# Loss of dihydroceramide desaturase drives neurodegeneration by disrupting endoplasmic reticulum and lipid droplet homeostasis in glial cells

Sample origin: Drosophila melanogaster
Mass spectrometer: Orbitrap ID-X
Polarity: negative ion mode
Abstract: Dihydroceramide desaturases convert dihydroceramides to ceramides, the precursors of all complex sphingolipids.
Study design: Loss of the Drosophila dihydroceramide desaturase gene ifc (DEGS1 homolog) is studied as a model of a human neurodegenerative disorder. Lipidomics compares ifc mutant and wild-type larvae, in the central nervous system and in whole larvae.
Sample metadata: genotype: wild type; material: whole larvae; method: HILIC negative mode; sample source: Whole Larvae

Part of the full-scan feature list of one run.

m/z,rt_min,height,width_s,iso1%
144.020,1.75,1.3e4,15,-
270.110,1.75,1.3e4,4,-
225.088,1.75,1.2e4,2,-
203.057,1.75,1.2e4,3,-
129.019,1.75,1.9e5,3,-
130.051,1.75,1.4e5,2,-
117.019,1.75,1.2e5,3,-
160.061,1.75,1.2e5,2,-
166.018,1.75,1.0e5,2,-
213.125,1.75,9.9e4,3,-
161.009,1.75,9.3e4,2,-
189.004,1.75,6.9e4,2,-
554.311,1.75,6.4e4,2,32
172.063,1.75,5.7e4,2,-
556.326,1.75,5.4e4,2,37
176.072,1.75,4.4e4,2,-
99.009,1.75,4.0e4,2,-
251.104,1.75,3.8e4,2,-
226.054,1.75,3.7e4,2,-
153.031,1.75,3.0e4,3,-
102.056,1.75,2.5e4,4,-
232.056,1.75,2.4e4,2,-
107.050,1.75,2.4e4,2,-
87.045,1.75,2.4e4,3,-
580.327,1.75,2.2e4,2,-
144.030,1.75,2.1e4,2,-
205.035,1.75,2.0e4,2,-
150.056,1.75,2.0e4,3,-
285.127,1.75,1.7e4,3,-
619.337,1.75,1.6e4,2,-
219.081,1.75,1.6e4,2,-
345.177,1.75,1.4e4,5,-
854.712,1.75,1.4e4,2,-
292.131,1.75,1.3e4,3,-
135.020,1.75,1.2e4,8,-
424.247,1.76,1.8e5,3,19
71.014,1.76,1.3e5,2,-
179.035,1.76,1.2e5,2,-
138.031,1.76,7.6e4,2,-
284.114,1.76,6.6e4,3,-
528.297,1.76,3.3e4,2,28
208.062,1.76,2.9e4,4,-
111.009,1.76,2.8e4,2,-
213.012,1.76,2.3e4,4,-
367.189,1.76,2.0e4,3,-
407.221,1.76,1.9e4,2,-
508.185,1.76,1.9e4,2,-
165.032,1.76,1.8e4,2,-
425.111,1.76,1.8e4,2,-
288.157,1.76,1.7e4,3,-
279.126,1.76,1.3e4,4,-
153.056,1.77,8.9e4,2,-
173.488,1.77,6.0e4,4,-
556.327,1.77,4.1e4,1,-
292.100,1.77,3.7e4,2,-
93.034,1.77,1.7e4,3,-
513.083,1.77,1.6e4,3,-
301.131,1.77,1.5e4,2,-
221.093,1.78,9.2e4,4,10
400.221,1.78,9.2e4,2,22
103.040,1.78,8.5e4,6,-
403.126,1.78,5.8e4,2,-
173.489,1.78,5.1e4,6,-
258.146,1.78,4.0e4,5,14
267.146,1.78,3.8e4,4,-
263.041,1.78,2.9e4,2,-
131.071,1.78,2.0e4,3,-
115.021,1.78,1.5e4,4,-
244.131,1.78,5.0e4,4,-
256.037,1.78,1.6e4,3,-
316.120,1.80,3.9e4,2,-
113.036,1.80,3.6e4,62,-
146.082,1.80,3.4e4,4,-
221.012,1.81,7.7e4,4,-
437.215,1.81,5.7e4,3,-
222.077,1.81,2.4e4,4,-
252.088,1.81,8.0e4,3,14
316.121,1.81,4.9e4,2,-
343.129,1.81,2.6e4,4,-
148.040,1.81,2.4e4,6,-
281.099,1.81,1.5e4,4,-
353.080,1.81,1.4e4,4,-
167.035,1.81,1.3e4,4,-
315.124,1.81,1.3e4,3,-
250.039,1.82,7.3e4,4,-
281.115,1.82,2.0e4,4,-
235.067,1.82,1.8e4,4,-
201.088,1.82,1.5e4,3,-
163.040,1.82,1.5e4,3,-
173.093,1.82,1.2e4,9,-
154.051,1.83,2.8e4,4,-
203.104,1.83,2.5e4,4,-
135.045,1.83,2.4e4,5,-
140.986,1.83,1.9e4,3,-
197.032,1.83,1.4e4,4,-
243.081,1.84,1.3e5,4,9
155.010,1.84,8.0e4,2,-
136.943,1.84,8.0e4,2,-
119.035,1.84,1.8e4,6,-
268.094,1.84,1.5e4,5,-
